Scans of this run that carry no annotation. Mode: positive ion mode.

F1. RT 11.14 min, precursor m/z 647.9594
117.0976 99
133.0899 53
175.1380 66
177.1165 64
388.2421 52
405.2484 50
424.2731 51
439.2819 61
446.2890 57
447.2852 54
453.3022 55
461.2899 59
467.3106 50
475.3135 86
497.3243 52
504.3410 66
533.3449 57
644.4412 50
644.6933 86
644.9434 100
645.1891 82
645.4301 51

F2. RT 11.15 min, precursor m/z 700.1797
117.0962 100
175.1369 86
233.1793 46
375.2372 54
389.2540 77
402.2624 54
409.2690 47
431.2826 55
433.2794 79
438.2922 54
447.2959 98
460.3032 67
489.3245 53
491.3199 59
505.3371 92
518.3481 54
549.3627 65
563.3774 68
607.4068 55
621.4196 56
665.4458 63
679.4598 78

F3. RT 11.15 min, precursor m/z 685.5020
87.0506 33
117.0965 72
157.1278 42
175.1371 72
186.1289 40
233.1792 44
380.2512 47
389.2537 100
409.2688 48
438.2901 69
438.7946 36
447.2962 97
467.3139 68
496.3303 41
505.3370 97
563.3769 88
621.4198 78
679.4651 87
680.4652 36
682.1348 34
682.4647 75
682.8010 37

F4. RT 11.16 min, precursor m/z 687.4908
117.0959 53
175.1368 50
186.1283 31
233.1793 34
313.2030 37
351.2292 40
380.2492 62
389.2533 70
409.2701 67
438.2913 75
438.7946 34
447.2953 82
467.3116 81
467.8141 41
496.3328 66
496.8372 39
505.3372 72
525.3563 34
563.3786 56
621.4209 69
679.4619 100
680.4640 35

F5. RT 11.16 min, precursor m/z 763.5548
87.0499 30
99.0852 43
115.0803 28
117.0957 100
133.0917 26
157.1264 37
175.1374 65
233.1794 27
380.2479 27
410.2610 29
439.2775 31
468.3103 28
497.3263 29
505.3306 39
507.3148 29
555.3686 30
563.3788 36
584.3872 25
621.4171 33
623.4005 28
679.4575 35
760.1783 36

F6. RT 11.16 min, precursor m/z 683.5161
117.0961 86
157.1095 33
157.1261 34
175.1375 62
233.1792 40
313.2022 32
371.2443 38
380.2481 52
389.2558 91
409.2698 66
438.2917 67
447.2959 99
467.3113 69
467.8140 50
496.3340 52
496.8365 36
505.3374 85
525.3553 56
563.3795 82
621.4206 73
679.4633 100
680.4678 52

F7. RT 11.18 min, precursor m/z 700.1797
117.0964 100
175.1378 72
375.2393 73
389.2564 59
402.2639 62
409.2720 54
431.2834 62
433.2794 72
438.2934 66
447.2960 87
460.3057 65
467.3133 57
489.3217 64
491.3208 69
496.3333 53
505.3369 89
549.3617 54
563.3812 60
607.4062 59
621.4225 61
665.4463 63
679.4611 80

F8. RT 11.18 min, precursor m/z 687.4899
117.0959 50
175.1376 47
186.1292 37
313.2024 35
351.2296 34
380.2513 56
389.2544 72
409.2707 88
409.7722 46
438.2917 99
438.7928 50
447.2950 97
467.3117 100
467.8134 51
496.3340 79
496.8331 43
505.3385 85
525.3538 53
554.3771 35
563.3803 68
621.4233 73
679.4642 71

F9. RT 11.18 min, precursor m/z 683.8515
117.0963 57
175.1374 48
186.1297 31
233.1794 36
313.2023 26
351.2296 34
371.2434 28
380.2498 42
389.2552 67
409.2709 76
438.2916 88
438.7924 33
447.2973 100
467.3126 60
467.8143 37
496.3340 58
505.3385 80
525.3546 44
563.3804 71
621.4222 75
679.4628 78
680.4677 38

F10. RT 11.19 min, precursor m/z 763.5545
99.0860 38
117.0965 100
157.1278 68
175.1359 50
186.1289 60
233.1772 38
389.2525 46
391.2274 33
409.2683 43
410.2585 36
447.2941 53
467.3082 39
468.3019 55
497.3242 48
505.3369 48
555.3633 42
621.4178 43
623.3999 43
679.4577 54
737.5078 41
739.4892 51
760.1813 33

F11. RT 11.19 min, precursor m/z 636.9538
87.0508 100
117.0969 69
133.0901 68
158.0964 56
175.1399 57
226.9535 89
233.1800 56
403.2498 68
410.2642 73
424.2810 64
432.2665 61
468.3051 59
477.3046 57
483.3075 58
518.3455 54
519.3449 68
533.3456 80
547.3730 53
548.3516 96
584.3867 60
634.1688 81
634.4144 70

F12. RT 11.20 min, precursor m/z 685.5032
117.0959 68
175.1375 44
233.1779 29
331.2123 29
380.2489 50
389.2524 74
409.2708 68
409.7722 32
438.2914 68
438.7932 35
447.2945 88
467.3121 58
467.8141 29
496.3337 56
505.3366 100
525.3534 34
525.8556 26
563.3777 71
621.4210 76
622.4224 29
679.4630 85
680.4656 31

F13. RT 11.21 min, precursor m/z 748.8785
99.0869 38
117.0957 100
157.1272 43
175.1374 79
186.1298 41
233.1785 38
388.2451 38
405.2426 39
417.2673 36
438.2906 37
446.2885 44
447.2956 61
453.2944 35
463.2889 35
475.3106 50
504.3292 50
505.3334 52
533.3506 40
621.4202 59
679.4598 50
737.5023 46
745.5082 40

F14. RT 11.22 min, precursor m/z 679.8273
99.0859 27
108.0908 27
115.0812 27
117.0955 89
157.1264 37
175.1379 64
186.1283 22
233.1787 34
313.2016 24
351.2302 25
380.2509 39
389.2538 72
409.2723 63
438.2921 57
438.7941 22
447.2959 100
467.3153 43
496.3346 37
505.3368 89
525.3549 29
563.3775 79
621.4221 74

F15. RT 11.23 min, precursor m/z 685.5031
117.0961 72
175.1376 53
233.1794 31
313.2015 32
371.2439 37
380.2486 57
389.2539 89
409.2714 73
438.2912 85
438.7917 40
447.2961 100
467.3122 71
467.8138 36
496.3340 65
496.8356 33
505.3366 95
525.3539 38
554.3738 33
563.3796 82
621.4196 83
679.4620 95
680.4669 40

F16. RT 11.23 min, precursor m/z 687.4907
117.0964 52
175.1378 40
351.2291 40
380.2501 66
389.2545 81
409.2704 91
409.7726 41
438.2912 88
438.7919 51
447.2959 97
467.3127 95
467.8138 44
496.3343 65
505.3371 81
525.3525 54
525.8577 36
554.3760 38
563.3777 66
621.4193 79
679.4628 100
680.4676 41
685.7088 45

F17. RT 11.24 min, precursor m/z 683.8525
117.0961 65
175.1377 51
186.1283 34
233.1788 31
313.2033 38
351.2285 31
380.2486 49
389.2543 67
409.2706 75
409.7726 32
438.2917 69
438.7932 32
447.2959 100
467.3124 77
467.8142 36
496.3323 59
496.8354 33
505.3371 85
525.3538 43
563.3782 80
621.4215 81
679.4628 90

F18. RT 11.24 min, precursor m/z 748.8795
117.0960 100
157.1272 91
175.1376 91
233.1789 68
380.2496 54
388.2452 55
389.2515 69
405.2488 74
417.2674 64
438.2913 50
446.2897 52
447.2945 80
467.3149 53
475.3111 87
505.3368 100
533.3505 63
563.3765 67
591.3867 55
621.4243 52
679.4651 77
695.4564 67
737.5068 68

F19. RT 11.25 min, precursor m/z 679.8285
87.0489 26
99.0852 36
115.0808 31
117.0959 85
157.1264 43
175.1381 81
186.1294 32
233.1778 42
313.2020 26
331.2124 27
380.2498 37
389.2546 84
409.2725 46
438.2940 59
447.2961 100
467.3123 50
496.3356 49
505.3377 96
525.3558 29
554.3740 28
563.3777 77
621.4227 79

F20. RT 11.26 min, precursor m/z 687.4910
117.0964 47
351.2299 31
380.2510 64
389.2557 67
409.2724 84
409.7730 42
438.2924 100
438.7960 42
447.2968 96
467.3137 97
467.8152 39
496.3340 74
496.8363 39
505.3385 77
525.3564 48
554.3771 36
563.3806 69
621.4221 74
679.4661 91
680.4689 31
685.7092 39
685.9605 31

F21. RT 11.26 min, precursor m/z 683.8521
117.0965 54
175.1377 49
186.1295 33
233.1784 28
313.2020 31
351.2300 32
380.2511 64
389.2552 75
409.2720 79
438.2932 84
438.7946 33
447.2973 95
467.3143 76
467.8153 36
496.3356 67
496.8380 32
505.3386 78
525.3554 45
563.3806 85
621.4230 88
679.4639 100
680.4707 37

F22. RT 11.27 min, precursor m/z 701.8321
117.0962 100
175.1385 68
233.1796 60
373.2443 58
380.2513 83
389.2554 58
402.2643 80
409.2733 66
431.2846 95
433.2807 86
438.2943 80
447.2951 76
460.3040 80
467.3127 85
489.3267 70
491.3211 59
505.3375 72
525.3588 61
549.3651 60
621.4211 86
665.4500 64
679.4647 82

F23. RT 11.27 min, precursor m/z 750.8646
117.0963 70
157.1264 50
175.1380 48
380.2512 45
388.2489 56
389.2546 53
405.2503 45
417.2684 68
438.2919 56
446.2909 75
447.2906 45
467.3142 57
475.3092 100
475.8103 48
496.3346 48
504.3316 58
505.3370 56
533.3528 56
563.3755 58
621.4217 55
679.4645 59
737.5021 55

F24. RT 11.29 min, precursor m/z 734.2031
117.0977 95
175.1381 84
389.2541 88
395.2558 51
409.2733 66
419.2640 69
424.2741 64
438.2930 78
447.2983 100
453.2976 62
467.3134 77
477.3092 61
482.3175 58
496.3326 60
505.3383 78
511.3395 55
621.4231 54
651.4346 52
679.4641 56
686.8080 64
687.1475 62
709.4749 59

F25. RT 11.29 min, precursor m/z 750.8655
99.0860 48
117.0966 73
175.1378 72
380.2491 64
388.2474 56
389.2526 55
405.2533 60
409.2700 64
417.2690 92
438.2943 92
446.2908 72
447.2957 76
467.3151 59
475.3117 100
496.3345 63
505.3395 83
533.3538 66
562.3730 53
563.3806 69
621.4194 55
679.4631 66
737.5062 62

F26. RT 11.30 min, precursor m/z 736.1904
117.0964 100
175.1376 55
380.2518 65
389.2556 57
409.2732 68
419.2666 70
424.2788 69
438.2950 82
447.2974 61
453.2971 80
467.3140 72
482.3173 96
482.8212 58
496.3347 56
505.3374 64
511.3367 78
511.8402 51
540.8649 51
563.3785 57
621.4227 60
651.4361 52
679.4666 69

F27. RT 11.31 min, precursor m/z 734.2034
117.0964 100
157.1273 55
175.1373 81
186.1289 51
389.2565 53
395.2594 60
409.2674 56
419.2645 55
424.2763 53
438.2931 74
447.2959 72
453.2966 50
467.3161 59
477.3079 74
482.3178 83
505.3372 64
511.3401 58
563.3782 57
621.4208 75
679.4608 57
686.8066 52
687.1425 58

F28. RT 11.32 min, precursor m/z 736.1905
117.0969 68
175.1374 58
380.2513 56
389.2550 64
409.2709 92
419.2645 80
424.2749 74
438.2933 89
447.2944 72
453.2976 100
453.8012 58
467.3124 63
477.3038 54
482.3186 80
496.3330 62
511.3409 76
563.3763 60
621.4238 59
651.4320 53
679.4603 56
687.1429 62
709.4769 60

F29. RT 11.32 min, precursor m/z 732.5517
117.0967 100
157.1268 49
175.1384 54
186.1284 47
380.2484 50
389.2536 55
395.2526 46
409.2716 64
424.2766 66
438.2896 50
447.2946 66
453.2971 76
467.3128 52
477.3064 59
482.3154 80
496.3332 47
505.3373 67
511.3367 57
540.3632 55
563.3801 62
679.4623 51
687.1389 45

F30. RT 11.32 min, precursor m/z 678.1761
117.0962 38
157.1275 16
175.1369 35
233.1794 23
380.2518 23
389.2524 31
409.2724 34
409.7723 17
438.2916 29
438.7948 15
447.2959 46
467.3111 28
467.8113 17
496.3341 39
505.3365 33
525.3572 15
563.3762 30
621.4188 26
674.7028 100
674.9540 66
675.2029 63
675.4510 19

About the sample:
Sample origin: Mus musculus
Instrument: impact
Run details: health: healthy; time: day 0 post-infection; infection phase: pre; method: LC-MS C18 positive ESI, maXis Impact; extract: 50% methanol; material: feces; latitude and longitude as deposited: 32.84 N, 117.26 W; treatment: uninfected control
MassIVE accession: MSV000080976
